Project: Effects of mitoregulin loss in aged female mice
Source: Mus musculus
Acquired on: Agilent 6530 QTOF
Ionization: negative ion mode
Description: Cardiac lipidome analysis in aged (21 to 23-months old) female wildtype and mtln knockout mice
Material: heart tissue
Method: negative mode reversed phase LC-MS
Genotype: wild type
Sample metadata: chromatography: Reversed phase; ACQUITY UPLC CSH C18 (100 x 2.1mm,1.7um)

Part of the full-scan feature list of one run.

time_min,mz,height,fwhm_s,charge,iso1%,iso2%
0.12,113.0,2.7e2,10,-,-,-
0.19,352.7,2.5e2,4,-,-,-
0.40,113.0,2.8e2,15,-,-,-
0.65,355.9,2.8e2,6,-,-,-
0.73,149.0,3.8e2,4,-,-,-
0.76,209.0,3.1e2,4,-,-,-
0.77,231.0,3.4e2,4,-,-,-
0.78,391.1,5.0e2,5,-,-,-
0.78,277.1,4.2e2,5,-,-,-
0.79,206.1,4.7e2,11,-,-,-
0.79,196.9,3.6e2,6,-,-,-
0.79,295.1,2.9e2,5,-,-,-
0.79,283.1,2.7e2,4,-,-,-
0.80,266.1,5.1e2,11,-,-,-
0.80,225.0,4.7e2,11,-,-,-
0.80,129.0,4.6e2,9,-,-,-
0.80,386.1,3.7e2,4,-,-,-
0.80,253.1,3.4e2,5,-,-,-
0.81,219.0,4.9e2,10,-,-,-
0.81,173.0,4.8e2,15,-,-,-
0.81,242.1,4.5e2,9,-,-,-
0.81,208.0,4.2e2,4,-,-,-
0.81,119.0,4.2e2,13,-,-,-
0.81,812.5,3.6e2,7,-,-,-
0.81,583.4,3.6e2,5,-,-,-
0.81,236.0,3.5e2,8,-,-,-
0.81,114.0,3.4e2,9,-,-,-
0.81,273.1,2.8e2,8,-,-,-
0.83,157.0,5.2e2,6,-,-,-
0.83,135.0,4.9e2,11,-,-,-
0.83,189.1,4.8e2,9,-,-,-
0.84,956.6,4.7e2,8,-,-,-
0.84,490.2,4.5e2,9,-,-,-
0.84,1095.7,3.8e2,9,-,-,-
0.85,137.0,3.6e2,11,-,-,-
0.86,387.2,4.9e2,9,-,-,-
0.90,327.1,3.0e2,5,-,-,-
0.91,214.1,5.0e2,11,-,-,-
0.91,228.2,3.3e2,6,-,-,-
0.92,177.0,2.9e2,5,-,-,-
0.92,138.0,2.3e2,3,-,-,-
0.93,150.0,2.4e2,8,-,-,-
0.94,326.1,4.8e2,14,-,-,-
1.02,502.2,3.2e2,6,-,-,-
1.07,261.1,4.6e2,5,-,-,-
1.09,498.9,2.9e2,6,-,-,-
1.10,193.1,4.2e2,10,-,-,-
1.12,389.2,4.3e2,13,-,-,-
1.13,302.1,4.4e2,12,-,-,-
1.13,159.0,2.7e2,16,-,-,-
1.15,173.1,5.1e2,20,-,-,-
1.15,469.4,5.0e2,15,-,-,-
1.15,253.1,4.0e2,12,-,-,-
1.15,503.2,3.6e2,14,-,-,-
1.16,282.2,3.6e2,8,-,-,-
1.16,228.2,3.5e2,9,-,-,-
1.16,1378.9,2.8e2,16,-,-,-
1.17,310.2,4.6e2,14,-,-,-
1.17,187.1,4.6e2,18,-,-,-
1.17,164.0,3.3e2,9,-,-,-
1.17,381.1,2.9e2,6,-,-,-
1.18,360.2,4.9e2,14,-,-,-
1.18,125.0,4.0e2,11,-,-,-
1.18,341.1,2.8e2,7,-,-,-
1.19,126.0,4.9e2,14,-,-,-
1.19,241.1,2.8e2,8,-,-,-
1.22,267.1,4.6e2,12,-,-,-
1.22,267.1,3.7e2,9,-,-,-
1.22,214.1,3.7e2,11,-,-,-
1.23,363.1,3.2e2,9,-,-,-
1.25,239.1,4.5e2,14,-,-,-
1.25,235.2,4.2e2,10,-,-,-
1.28,513.2,4.0e2,8,-,-,-
1.28,445.2,3.5e2,6,-,-,-
1.28,443.3,3.4e2,12,-,-,-
1.30,213.1,3.7e2,11,-,-,-
1.30,380.3,2.2e2,6,-,-,-
1.32,1492.9,2.6e2,4,-,-,-
1.42,457.3,4.6e2,12,-,-,-
1.43,239.2,5.1e2,4,-,-,-
1.44,535.2,5.3e2,24,-,-,-
1.47,363.2,4.8e2,16,-,-,-
1.47,317.2,4.7e2,14,-,-,-
1.48,484.3,4.4e2,11,-,-,-
1.48,215.2,3.2e2,5,-,-,-
1.49,289.1,4.0e2,10,-,-,-
1.51,430.3,3.4e2,9,-,-,-
1.61,507.3,2.9e2,9,-,-,-
1.63,577.1,4.5e2,16,-,-,-
1.63,353.2,3.0e2,6,-,-,-
1.67,386.2,4.3e2,11,-,-,-
1.67,537.1,3.3e2,14,-,-,-
1.68,473.3,3.4e2,9,-,-,-
1.75,499.4,5.1e2,20,-,-,-
1.76,233.2,4.4e2,14,-,-,-
1.88,500.3,3.3e2,10,-,-,-
1.93,221.2,4.0e2,7,-,-,-
1.96,614.3,2.8e2,11,-,-,-
1.99,553.3,4.7e2,11,-,-,-
2.07,367.2,3.5e2,9,-,-,-
2.09,340.2,2.6e2,11,-,-,-
2.22,377.3,2.8e2,6,-,-,-
2.34,623.3,3.9e2,6,-,-,-
2.35,648.3,4.8e2,15,-,-,-
2.35,592.3,3.1e2,6,-,-,-
2.39,1035.7,3.5e2,7,-,-,-
2.46,337.1,4.9e2,15,-,-,-
2.46,583.3,2.7e2,10,-,-,-
2.54,255.2,2.9e2,6,-,-,-
2.56,487.3,5.2e2,16,-,-,-
2.66,478.3,3.8e2,8,-,-,-
2.77,281.2,4.1e2,10,-,-,-
2.80,297.2,3.9e2,31,-,-,-
2.84,436.3,5.1e2,11,-,-,-
2.85,318.7,4.6e2,126,-,-,-
2.88,390.3,5.0e2,13,-,-,-
2.98,565.1,4.7e2,11,-,-,-
3.04,462.3,4.8e2,13,-,-,-
3.04,150.0,2.7e2,9,-,-,-
3.17,423.3,3.0e2,9,-,-,-
3.17,276.8,2.5e2,6,-,-,-
3.34,276.8,2.9e2,8,-,-,-
3.50,451.2,4.3e2,9,-,-,-
3.53,636.3,2.9e2,11,-,-,-
3.60,277.2,5.2e2,16,-,-,-
3.62,370.3,3.1e2,6,-,-,-
3.63,449.3,4.4e2,9,-,-,-
3.63,473.3,3.0e2,5,-,-,-
3.66,564.3,3.7e2,6,-,-,-
3.69,863.5,4.9e2,5,-,-,-
3.75,653.4,3.5e2,4,-,-,-
3.75,318.7,3.3e2,16,-,-,-
3.80,283.2,4.8e2,9,-,-,-
3.85,253.2,3.0e2,4,-,-,-
3.87,467.3,5.1e2,11,-,-,-
3.87,681.4,3.0e2,4,-,-,-
3.89,359.2,2.9e2,5,-,-,-
3.91,367.2,4.3e2,6,-,-,-
3.92,124.0,4.4e2,6,-,-,-
3.94,680.3,4.1e2,33,-,-,-
4.00,373.2,4.8e2,6,-,-,-
4.00,723.4,4.2e2,8,-,-,-
4.01,311.2,3.5e2,14,-,-,-
4.04,325.2,4.5e2,14,-,-,-
4.04,378.3,4.4e2,18,-,-,-
4.04,473.3,2.8e2,5,-,-,-
4.05,507.3,4.5e2,4,-,-,-
4.05,339.2,2.6e2,5,-,-,-
4.10,445.2,4.5e2,3,-,-,-
4.15,459.2,4.4e2,6,-,-,-
4.20,329.2,4.6e2,5,-,-,-
4.21,607.1,3.0e2,3,-,-,-
4.24,375.2,5.3e2,8,-,-,-
4.24,372.3,4.5e2,4,-,-,-
4.25,510.4,3.0e2,4,-,-,-
4.27,596.4,4.0e2,4,-,-,-
4.27,635.4,3.8e2,4,-,-,-
4.32,387.2,4.9e2,8,-,-,-
4.38,276.8,3.6e2,14,-,-,-
4.39,374.3,4.9e2,3,-,-,-
4.39,299.3,4.3e2,6,-,-,-
4.40,505.3,4.6e2,3,-,-,-
4.40,594.5,4.3e2,4,-,-,-
4.42,367.2,4.9e2,8,-,-,-
4.42,323.2,4.6e2,6,-,-,-
4.42,437.3,4.2e2,3,-,-,-
4.42,242.2,3.9e2,7,-,-,-
4.43,838.5,3.9e2,3,-,-,-
4.43,820.5,3.4e2,3,-,-,-
4.44,473.3,4.3e2,15,-,-,-
4.44,485.3,3.8e2,12,-,-,-
4.44,265.1,3.1e2,3,-,-,-
4.44,533.5,3.0e2,4,-,-,-
4.44,293.1,2.3e2,4,-,-,-
4.45,669.4,4.7e2,6,-,-,-
4.45,481.3,4.5e2,9,-,-,-
4.45,794.5,3.7e2,4,-,-,-
4.45,419.3,2.8e2,6,-,-,-
4.49,410.3,3.7e2,3,-,-,-
4.50,674.5,2.9e2,4,-,-,-
4.51,313.1,4.5e2,3,-,-,-
4.52,493.2,3.2e2,4,-,-,-
4.57,722.6,3.7e2,4,-,-,-
4.60,492.3,5.0e2,5,-,-,-
4.65,682.4,3.0e2,3,-,-,-
4.68,641.1,5.1e2,4,-,-,-
4.70,733.3,5.3e2,4,-,-,-
4.81,276.8,3.8e2,16,-,-,-
4.94,815.5,4.6e2,8,-,-,-
4.97,624.4,3.4e2,4,-,-,-
5.05,403.3,2.8e2,3,-,-,-
5.07,585.3,5.3e2,5,-,-,-
5.08,590.4,4.5e2,10,-,-,-
5.19,606.4,5.1e2,7,-,-,-
5.19,242.2,4.9e2,4,-,-,-
5.20,163.0,3.8e2,3,-,-,-
5.20,628.5,3.2e2,5,-,-,-
5.21,521.3,4.0e2,4,-,-,-
5.21,615.5,3.3e2,4,-,-,-
5.23,100.9,3.9e2,11,-,-,-
